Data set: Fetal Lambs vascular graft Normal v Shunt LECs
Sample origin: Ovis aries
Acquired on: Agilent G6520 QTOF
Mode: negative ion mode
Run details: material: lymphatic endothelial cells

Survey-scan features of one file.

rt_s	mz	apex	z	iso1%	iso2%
750	259.975	1.7e3	-	-	-
750	318.019	1.4e3	-	-	-
751	154.012	4.5e3	-	-	-
751	402.880	2.8e3	-	-	-
751	254.900	2.6e3	-	-	-
751	622.336	1.8e3	-	-	-
751	895.767	1.7e3	-	-	-
751	864.732	1.6e3	-	-	-
751	367.881	1.5e3	-	-	-
751	579.817	1.5e3	-	-	-
751	113.018	1.4e3	-	-	-
751	471.904	1.3e3	-	-	-
752	157.123	2.6e3	-	-	-
752	711.307	1.4e3	-	-	-
753	279.233	2.9e3	-	-	-
753	478.968	2.4e3	-	-	-
754	553.911	1.7e3	-	-	-
754	382.975	1.7e3	-	-	-
754	198.968	1.3e3	-	-	-
755	221.018	4.3e3	-	-	-
755	567.919	2.2e3	-	-	-
755	447.943	2.1e3	-	-	-
755	423.981	1.9e3	-	-	-
755	519.991	1.9e3	-	-	-
755	454.026	1.7e3	-	-	-
756	538.898	2.7e3	-	-	-
756	716.928	2.5e3	-	-	-
756	501.949	2.5e3	-	-	-
756	487.934	2.2e3	-	-	-
756	381.971	2.0e3	-	-	-
756	192.992	1.7e3	-	-	-
756	888.861	1.7e3	-	-	-
756	622.895	1.6e3	-	-	-
756	373.018	1.6e3	-	-	-
756	285.997	1.6e3	-	-	-
756	358.010	1.5e3	-	-	-
757	631.876	3.8e3	-	-	-
757	341.979	3.5e3	-	-	-
757	395.987	3.4e3	-	-	-
757	437.996	3.1e3	-	-	-
757	452.938	3.0e3	-	-	-
757	315.079	2.9e3	-	-	-
757	644.863	2.8e3	-	-	-
757	782.902	2.6e3	-	-	-
757	276.006	2.4e3	-	-	-
757	737.842	2.0e3	-	-	-
757	687.392	1.9e3	-	-	-
757	740.373	1.8e3	2	45	-
757	228.049	1.7e3	-	-	-
757	529.943	1.7e3	-	-	-
757	866.341	1.6e3	-	-	-
757	559.989	1.5e3	-	-	-
757	463.973	1.4e3	-	-	-
758	290.023	4.8e3	-	-	-
758	465.005	4.7e3	-	-	-
758	676.936	4.3e3	-	-	-
758	337.062	4.0e3	-	-	-
758	399.034	3.6e3	-	-	-
758	504.997	3.4e3	-	-	-
758	372.025	3.4e3	-	-	-
758	461.957	3.2e3	-	-	-
758	332.032	3.2e3	-	-	-
758	432.935	2.5e3	-	-	-
758	207.005	2.4e3	-	-	-
758	750.832	2.3e3	-	-	-
758	477.987	2.1e3	-	-	-
758	581.427	2.0e3	-	-	-
758	495.460	2.0e3	-	-	-
758	543.959	2.0e3	-	-	-
758	528.444	1.9e3	-	-	-
758	519.998	1.8e3	-	-	-
758	856.798	1.7e3	-	-	-
758	994.825	1.6e3	-	-	-
758	162.967	1.6e3	-	-	-
758	601.425	1.5e3	-	-	-
758	707.389	1.5e3	-	-	-
758	475.464	1.4e3	-	-	-
759	610.964	3.7e3	-	-	-
759	505.917	3.2e3	-	-	-
759	558.899	2.8e3	-	-	-
759	611.882	2.6e3	-	-	-
759	654.408	2.3e3	-	-	-
759	823.812	2.1e3	-	-	-
759	548.443	1.9e3	-	-	-
759	402.790	1.8e3	-	-	-
759	1121.706	1.7e3	-	-	-
759	876.793	1.5e3	-	-	-
759	414.033	1.5e3	-	-	-
759	583.952	1.5e3	-	-	-
759	607.909	1.5e3	-	-	-
759	899.321	1.5e3	-	-	-
759	179.001	1.4e3	-	-	-
759	813.350	1.4e3	-	-	-
760	410.405	2.2e3	-	-	-
760	770.830	2.1e3	-	-	-
760	452.931	1.8e3	-	-	-
760	843.809	1.7e3	-	-	-
760	846.333	1.4e3	-	-	-
761	1015.741	4.6e3	-	-	-
761	803.813	4.4e3	1	27	-
761	655.320	2.6e3	-	-	-
761	390.410	1.9e3	-	-	-
761	539.916	1.5e3	-	-	-
762	443.392	3.9e3	-	-	-
762	602.341	3.3e3	-	-	-
762	622.340	2.3e3	-	-	-
762	761.284	2.3e3	-	-	-
762	478.975	2.1e3	-	-	-
762	398.795	2.0e3	-	-	-
762	382.981	1.6e3	-	-	-
762	834.268	1.4e3	-	-	-
763	569.354	3.1e3	-	-	-
763	549.359	2.7e3	-	-	-
763	728.301	2.3e3	-	-	-
763	675.320	2.3e3	-	-	-
763	281.057	2.2e3	-	-	-
763	327.999	1.8e3	-	-	-
763	867.251	1.5e3	-	-	-
764	160.061	4.3e3	-	-	-
764	526.892	2.2e3	-	-	-
764	781.282	1.8e3	-	-	-
764	814.261	1.7e3	-	-	-
765	598.941	1.6e3	-	-	-
766	584.947	1.5e3	-	-	-
766	534.813	1.4e3	-	-	-
767	296.916	3.5e3	-	-	-
767	468.852	2.6e3	-	-	-
767	694.787	1.5e3	-	-	-
768	362.891	4.2e3	-	-	-
768	646.785	2.1e3	-	-	-
768	1038.664	1.3e3	-	-	-
769	484.888	2.0e3	-	-	-
769	516.857	1.6e3	-	-	-
771	256.923	5.1e3	-	-	-
771	218.981	1.8e3	-	-	-
772	508.846	1.9e3	-	-	-
772	789.399	1.7e3	-	-	-
772	382.989	1.6e3	-	-	-
773	694.778	1.6e3	-	-	-
773	478.823	1.5e3	-	-	-
775	908.723	1.4e3	-	-	-
776	526.880	2.0e3	-	-	-
776	192.999	1.8e3	-	-	-
777	588.832	2.3e3	-	-	-
777	350.871	1.6e3	-	-	-
777	628.818	1.5e3	-	-	-
777	800.748	1.4e3	-	-	-
777	428.850	1.4e3	-	-	-
778	131.082	5.0e3	-	-	-
778	646.789	2.0e3	-	-	-
778	696.817	1.7e3	-	-	-
778	614.804	1.5e3	-	-	-
778	640.779	1.5e3	-	-	-
778	706.997	1.4e3	-	-	-
779	522.861	2.2e3	-	-	-
779	454.875	1.8e3	-	-	-
780	402.879	4.0e3	-	-	-
780	207.008	2.4e3	-	-	-
780	398.799	2.0e3	-	-	-
780	1037.651	1.5e3	-	-	-
780	881.022	1.5e3	-	-	-
781	218.981	1.7e3	-	-	-
782	401.372	2.2e3	-	-	-
783	179.013	1.6e3	-	-	-
784	260.022	1.7e3	-	-	-
784	478.995	1.4e3	-	-	-
785	602.794	1.3e3	-	-	-
786	458.908	4.9e3	-	-	-
786	263.022	2.7e3	-	-	-
786	826.731	2.2e3	-	-	-
786	319.051	1.8e3	-	-	-
786	474.841	1.5e3	-	-	-
787	668.766	2.1e3	-	-	-
787	203.055	1.8e3	-	-	-
788	213.085	3.6e3	-	-	-
788	769.817	3.0e3	-	-	-
788	961.754	2.0e3	-	-	-
788	683.266	1.5e3	-	-	-
789	608.944	4.4e3	1	18	-
789	696.835	3.3e3	-	-	-
789	373.054	2.3e3	-	-	-
789	415.068	1.7e3	-	-	-
790	802.790	3.6e3	-	-	-
790	886.847	2.6e3	-	-	-
790	780.887	2.6e3	-	-	-
790	646.784	2.5e3	-	-	-
790	716.839	1.4e3	-	-	-
790	992.813	1.4e3	-	-	-
790	584.977	1.4e3	-	-	-
790	1120.686	1.4e3	-	-	-
791	313.186	4.9e3	-	-	-
791	674.917	3.5e3	1	17	-
791	983.667	2.7e3	-	-	-
791	163.048	2.6e3	-	-	-
791	780.883	2.4e3	-	-	-
791	348.901	1.9e3	-	-	-
791	1076.651	1.5e3	-	-	-
791	273.042	1.5e3	-	-	-
791	414.812	1.5e3	-	-	-
791	544.993	1.4e3	-	-	-
